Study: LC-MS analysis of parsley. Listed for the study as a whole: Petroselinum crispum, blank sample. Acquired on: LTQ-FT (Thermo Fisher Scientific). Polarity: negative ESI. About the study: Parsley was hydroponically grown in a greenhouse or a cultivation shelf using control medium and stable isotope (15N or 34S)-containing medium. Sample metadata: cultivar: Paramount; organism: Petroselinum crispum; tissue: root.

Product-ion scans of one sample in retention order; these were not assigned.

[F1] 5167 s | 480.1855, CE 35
243.152; 4.7
267.118; 5.6
281.217; 62.5
282.352; 100.0
309.225; 4.5
313.138; 4.6
323.317; 11.6
330.866; 14.6
347.259; 7.6
350.166; 4.5
351.041; 10.1
352.179; 4.1
389.994; 7.6
395.119; 5.3
398.231; 9.3
411.189; 7.5
421.027; 4.0
433.678; 23.8
434.461; 7.5
435.375; 21.9
436.533; 18.3
442.117; 9.2
444.250; 10.6
447.222; 5.2
461.701; 19.7
462.476; 9.9
463.380; 4.5
465.383; 6.2

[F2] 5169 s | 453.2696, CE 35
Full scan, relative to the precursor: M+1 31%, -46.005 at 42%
175.028; 7.7
407.340; 100.0
435.160; 9.5

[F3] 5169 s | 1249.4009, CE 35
473.082; 19.3
521.589; 14.9
579.318; 19.8
596.312; 6.9
731.335; 8.6
900.583; 5.8
937.331; 9.4
938.277; 9.4
973.436; 7.4
992.635; 4.7
1079.450; 7.2
1097.424; 11.1
1111.237; 100.0
1112.296; 19.7
1235.970; 6.4

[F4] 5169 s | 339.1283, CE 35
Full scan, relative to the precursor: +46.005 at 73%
160.983; 11.4
183.022; 6.3
207.093; 81.5
295.274; 17.8
311.309; 5.6
321.270; 100.0
323.302; 18.5

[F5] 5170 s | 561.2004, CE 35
253.222; 6.5
279.243; 41.7
317.078; 16.5
349.292; 10.3
357.335; 11.9
359.238; 5.5
376.657; 4.8
387.295; 11.0
395.475; 5.4
397.225; 7.2
404.939; 6.0
416.399; 11.6
434.393; 5.4
461.101; 8.0
469.295; 4.5
471.536; 5.1
481.216; 11.8
499.011; 25.7
502.173; 11.2
515.201; 100.0
517.241; 17.0
525.225; 12.2
543.320; 95.0

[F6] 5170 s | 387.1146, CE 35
341.103; 100.0
368.186; 4.9
369.273; 7.0
371.267; 30.8

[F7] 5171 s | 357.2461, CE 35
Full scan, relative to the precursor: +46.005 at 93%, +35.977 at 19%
213.122; 4.1
257.266; 5.6
285.156; 7.0
297.145; 4.2
323.372; 19.3
339.299; 100.0
341.335; 14.1

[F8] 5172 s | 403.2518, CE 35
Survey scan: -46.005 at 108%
217.231; 6.8
257.243; 7.3
277.343; 10.5
286.282; 12.8
288.209; 4.9
299.259; 5.6
318.885; 7.5
332.727; 5.8
339.234; 86.9
343.256; 32.3
344.158; 7.6
357.148; 100.0
358.146; 5.0
359.213; 28.7
360.134; 5.1
367.163; 19.3
371.399; 76.5
384.235; 7.6
385.360; 77.6
387.437; 57.4
395.001; 4.4

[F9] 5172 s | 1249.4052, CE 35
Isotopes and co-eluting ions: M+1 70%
634.314; 4.6
733.130; 15.8
787.330; 9.9
1084.480; 7.9
1097.696; 7.1
1111.366; 100.0
1112.554; 6.0
1127.906; 11.3
1130.326; 8.5
1216.950; 4.5

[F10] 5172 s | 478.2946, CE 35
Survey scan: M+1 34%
281.287; 100.0

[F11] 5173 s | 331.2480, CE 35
205.150; 6.5
231.950; 4.6
241.011; 5.8
253.071; 4.6
268.155; 8.6
269.246; 4.3
285.244; 59.7
287.078; 11.7
290.968; 4.4
294.044; 6.1
295.288; 6.7
299.174; 6.4
301.093; 6.4
312.334; 7.8
313.318; 100.0

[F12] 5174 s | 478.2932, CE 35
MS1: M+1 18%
135.123; 5.1
195.957; 88.6
214.145; 29.4
220.259; 24.5
223.169; 23.7
223.944; 27.3
225.258; 10.2
231.767; 9.4
239.971; 9.9
279.204; 18.7
293.218; 23.6
294.731; 24.2
308.843; 15.8
324.326; 11.2
325.217; 11.2
351.240; 13.8
366.016; 7.0
388.142; 10.0
393.123; 50.1
394.213; 5.1
406.242; 6.6
410.373; 14.6
414.260; 9.0
415.151; 15.1
419.838; 11.4
428.082; 5.6
431.828; 25.7
433.259; 24.8
435.126; 13.7
438.416; 13.9
445.441; 10.4
449.941; 27.9
459.793; 100.0
461.285; 96.7
462.520; 45.0
468.945; 18.0

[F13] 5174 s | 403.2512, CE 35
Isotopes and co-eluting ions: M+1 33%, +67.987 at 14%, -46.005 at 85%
145.076; 6.4
150.834; 5.2
288.273; 19.7
291.090; 4.8
309.295; 4.3
339.218; 100.0
341.253; 4.7
357.161; 98.6
365.103; 10.6
367.145; 14.7
371.329; 42.2
375.200; 4.5
384.243; 6.8
385.396; 74.2
386.464; 6.7
387.441; 33.3

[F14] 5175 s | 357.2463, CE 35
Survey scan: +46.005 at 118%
199.164; 5.7
215.196; 6.0
229.133; 5.9
243.215; 7.1
271.190; 4.3
285.187; 7.0
299.351; 7.5
313.344; 6.9
315.174; 4.8
323.223; 13.7
339.320; 100.0
341.320; 6.8

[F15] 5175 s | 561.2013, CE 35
193.045; 7.1
205.121; 4.4
253.198; 10.8
281.012; 5.3
311.255; 9.2
405.018; 5.3
413.297; 5.9
428.398; 4.9
433.200; 4.2
442.882; 16.9
481.199; 5.8
488.345; 4.0
489.596; 17.4
493.569; 26.1
501.300; 6.4
515.155; 100.0
517.278; 36.2
519.741; 14.2
522.188; 7.2
533.478; 6.7
541.177; 15.9
543.286; 48.5
544.148; 14.8

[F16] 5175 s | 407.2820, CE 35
343.423; 6.5
389.358; 100.0

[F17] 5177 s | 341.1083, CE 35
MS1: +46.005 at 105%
113.100; 7.1
131.003; 5.2
143.043; 10.1
160.985; 15.6
179.049; 43.4
247.167; 4.7
267.290; 11.0
273.191; 4.6
281.178; 8.4
295.080; 15.6
297.235; 43.0
313.255; 8.3
322.354; 30.0
323.293; 100.0
325.246; 24.8

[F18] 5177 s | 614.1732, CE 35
290.224; 15.3
297.240; 11.8
303.316; 31.4
304.263; 12.4
310.081; 25.0
342.861; 24.8
353.346; 24.5
370.984; 12.0
380.865; 40.1
436.280; 23.7
439.366; 23.8
442.275; 9.9
444.499; 17.1
473.161; 11.2
480.381; 40.1
485.268; 12.4
502.572; 67.4
523.375; 22.8
524.038; 8.4
526.230; 8.6
546.523; 35.8
556.292; 10.9
567.308; 45.8
568.140; 12.8
569.566; 100.0
570.307; 54.1
571.598; 12.8
572.403; 8.8
574.074; 22.8
575.862; 15.2
591.439; 15.7
593.392; 61.2
595.312; 76.8
596.230; 72.8
597.089; 16.9
597.786; 14.7

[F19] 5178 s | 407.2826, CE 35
389.353; 100.0

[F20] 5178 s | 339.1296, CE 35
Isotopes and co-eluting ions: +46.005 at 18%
161.031; 7.5
207.152; 91.5
229.021; 4.7
295.173; 14.1
311.227; 6.2
321.323; 100.0
322.312; 4.8
323.311; 16.3

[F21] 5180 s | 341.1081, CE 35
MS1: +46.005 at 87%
112.924; 11.3
119.051; 6.3
130.968; 10.3
142.990; 7.7
160.892; 14.8
179.041; 63.3
183.084; 8.5
213.067; 4.5
261.142; 4.8
267.157; 22.0
285.250; 12.0
295.175; 4.7
297.238; 16.6
323.291; 100.0
324.379; 5.6
325.347; 19.7
326.179; 4.9

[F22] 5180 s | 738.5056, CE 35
279.324; 100.0
476.334; 21.0
608.456; 7.0
650.422; 6.9
694.201; 13.0
718.838; 4.2

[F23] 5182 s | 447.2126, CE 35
279.258; 68.0
284.925; 5.1
288.326; 17.7
371.281; 64.6
389.336; 7.5
403.127; 100.0
404.430; 6.0
415.289; 19.6
429.352; 17.5
430.406; 4.6

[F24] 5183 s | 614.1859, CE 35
211.090; 17.3
252.990; 10.6
267.095; 24.9
269.335; 12.3
281.032; 10.2
358.216; 6.8
361.071; 17.7
364.371; 21.1
413.350; 20.5
426.711; 5.2
439.711; 20.1
452.335; 4.7
458.394; 8.4
460.485; 14.7
467.215; 16.7
478.398; 34.0
500.467; 9.7
508.562; 23.2
546.359; 27.8
551.416; 33.3
554.220; 10.2
567.191; 15.5
568.420; 84.4
570.058; 74.2
570.693; 6.1
575.989; 18.2
578.248; 8.7
582.038; 100.0
586.618; 19.4
595.816; 93.3
599.244; 32.4

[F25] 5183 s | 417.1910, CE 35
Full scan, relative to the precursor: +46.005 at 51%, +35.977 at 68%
153.100; 7.9
185.027; 7.9
247.161; 5.5
259.272; 5.1
269.201; 29.1
290.011; 6.4
297.370; 34.7
299.249; 100.0
317.064; 6.6
322.168; 4.3
339.177; 24.4
341.108; 4.1
355.430; 15.9
357.289; 20.3
369.186; 9.8
370.826; 6.8
373.216; 39.3
384.414; 4.6
398.950; 61.9
399.707; 11.6
400.746; 6.2
411.654; 7.7

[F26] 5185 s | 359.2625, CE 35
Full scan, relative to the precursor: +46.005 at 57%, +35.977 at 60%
341.275; 100.0
343.367; 4.6

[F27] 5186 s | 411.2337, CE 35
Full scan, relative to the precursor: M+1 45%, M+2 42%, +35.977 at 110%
127.036; 4.8
243.127; 5.9
281.292; 15.4
321.301; 5.5
327.125; 6.1
339.301; 100.0
342.917; 11.6
348.028; 7.1
349.427; 12.4
351.288; 4.8
357.289; 56.2
365.281; 6.5
367.200; 53.5
368.428; 7.0
369.873; 4.3
375.173; 8.3
381.189; 4.3
383.224; 8.6
391.411; 26.9
392.442; 26.4
393.305; 63.0
395.308; 26.9
396.306; 23.8
407.330; 6.2

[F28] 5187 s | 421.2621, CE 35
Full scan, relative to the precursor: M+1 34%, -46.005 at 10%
129.120; 5.3
144.886; 8.3
153.072; 4.8
199.091; 5.2
213.238; 5.1
273.326; 16.7
283.255; 9.3
323.273; 5.7
325.391; 43.5
333.233; 4.8
339.387; 45.1
349.193; 6.4
352.871; 8.4
357.325; 100.0
359.410; 4.6
361.066; 6.1
375.226; 79.2
377.347; 21.2
385.309; 11.9
391.184; 6.2
393.471; 5.2
403.268; 61.4
405.472; 4.9

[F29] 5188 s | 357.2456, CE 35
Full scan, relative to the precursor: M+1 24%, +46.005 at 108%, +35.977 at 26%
341.360; 100.0

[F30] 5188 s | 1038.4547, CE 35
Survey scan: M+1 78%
340.218; 7.4
425.273; 6.1
428.491; 10.5
479.365; 18.9
486.184; 43.0
490.421; 25.4
504.193; 10.7
520.267; 36.4
538.373; 21.6
546.283; 9.0
563.271; 5.9
709.453; 8.3
744.192; 19.8
746.601; 6.1
778.438; 22.9
780.403; 54.1
796.512; 40.8
804.190; 4.1
822.328; 5.1
872.946; 12.9
908.686; 8.6
976.612; 10.2
984.112; 8.0
986.587; 13.6
994.330; 100.0
1006.601; 51.9
1020.060; 34.4
1020.818; 17.2

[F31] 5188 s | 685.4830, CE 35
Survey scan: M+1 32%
279.300; 100.0
423.346; 29.3
600.749; 7.3
625.548; 6.3
639.357; 4.8
653.147; 9.2
667.435; 10.1
668.600; 4.8

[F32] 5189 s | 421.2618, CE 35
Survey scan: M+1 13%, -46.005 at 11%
135.090; 4.2
173.171; 5.8
199.139; 5.9
234.275; 4.3
235.132; 4.5
252.129; 4.1
273.202; 12.9
281.722; 6.0
283.192; 5.6
296.065; 8.4
303.225; 8.7
319.125; 5.8
321.337; 19.0
322.088; 5.4
323.365; 7.2
325.304; 94.3
331.021; 8.0
339.363; 41.6
341.188; 8.2
343.344; 4.1
343.981; 13.1
349.260; 10.9
369.416; 6.6
370.970; 4.9
375.151; 67.3
377.358; 27.0
384.160; 4.0
393.309; 5.5
403.312; 100.0
406.465; 6.4

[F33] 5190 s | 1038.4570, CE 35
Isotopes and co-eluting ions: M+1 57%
390.012; 4.5
439.443; 4.2
450.910; 4.6
486.155; 9.7
488.056; 6.5
504.291; 17.7
505.293; 9.8
515.519; 15.9
520.217; 12.1
534.269; 6.1
538.227; 71.9
554.451; 5.0
708.300; 7.2
726.432; 8.5
734.480; 18.2
736.518; 34.3
752.386; 15.5
762.295; 9.2
778.399; 21.9
780.425; 56.3
796.454; 100.0
842.468; 8.5
948.436; 7.6
965.457; 8.0
994.513; 14.7
1020.619; 40.4

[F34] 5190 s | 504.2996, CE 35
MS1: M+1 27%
219.999; 4.8
279.217; 100.0
391.236; 9.6
415.466; 5.3
436.230; 4.9
442.682; 10.0
449.467; 4.5
458.355; 60.5
459.930; 11.1
473.969; 6.5
486.306; 13.6
495.185; 4.4

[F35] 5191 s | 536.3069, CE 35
153.135; 5.5
292.263; 5.4
343.182; 11.0
384.198; 4.9
418.413; 4.9
422.298; 5.5
455.556; 4.2
468.969; 6.0
478.313; 4.7
492.387; 100.0
498.349; 17.4
518.306; 5.2
519.235; 12.4
533.126; 4.5

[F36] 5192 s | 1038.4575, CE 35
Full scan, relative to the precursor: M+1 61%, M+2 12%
350.176; 17.8
376.298; 29.6
453.317; 27.6
469.292; 12.9
470.265; 13.0
473.412; 31.8
486.080; 79.9
538.248; 58.3
539.078; 63.8
639.229; 14.1
671.549; 17.5
684.459; 43.0
687.177; 22.6
728.420; 22.0
729.301; 14.9
737.357; 52.9
747.262; 23.8
748.487; 21.0
752.424; 18.1
753.425; 27.7
759.324; 14.5
779.345; 56.0
780.418; 31.7
781.447; 100.0
796.748; 25.5
797.478; 32.1
845.654; 45.6
943.439; 13.0
956.663; 16.7
970.173; 23.2
984.032; 27.9
995.419; 26.8
998.556; 21.5
1019.627; 21.2
1021.540; 24.9
1022.434; 21.5

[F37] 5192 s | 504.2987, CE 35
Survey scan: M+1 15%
263.941; 4.1
279.278; 65.8
288.173; 7.1
374.830; 9.0
391.030; 7.7
394.154; 4.2
423.913; 7.2
442.372; 19.5
449.455; 7.7
457.380; 6.9
458.235; 100.0
460.172; 33.2
460.795; 9.4
473.527; 4.4
485.846; 12.7
486.544; 8.2
487.398; 12.1

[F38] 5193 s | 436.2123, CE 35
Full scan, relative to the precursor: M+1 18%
160.091; 6.7
162.984; 6.0
240.076; 5.7
271.189; 8.1
272.221; 28.9
285.167; 9.6
286.274; 100.0
298.243; 13.1
392.306; 87.7
418.190; 5.5

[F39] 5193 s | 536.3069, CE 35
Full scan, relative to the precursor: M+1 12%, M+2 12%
292.318; 11.7
333.343; 7.0
353.279; 4.8
384.468; 5.7
413.830; 4.9
448.351; 15.7
470.044; 6.0
476.428; 6.3
480.263; 11.5
491.593; 4.0
492.515; 100.0
518.442; 24.9
519.260; 6.4
521.398; 18.6
527.125; 4.4

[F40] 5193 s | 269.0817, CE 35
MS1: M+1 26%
197.225; 7.2
201.006; 39.2
213.986; 64.4
223.129; 13.4
224.105; 4.6
225.165; 50.6
226.040; 7.0
227.190; 5.7
239.155; 4.7
241.110; 10.1
250.313; 9.7
251.292; 50.1
254.156; 100.0
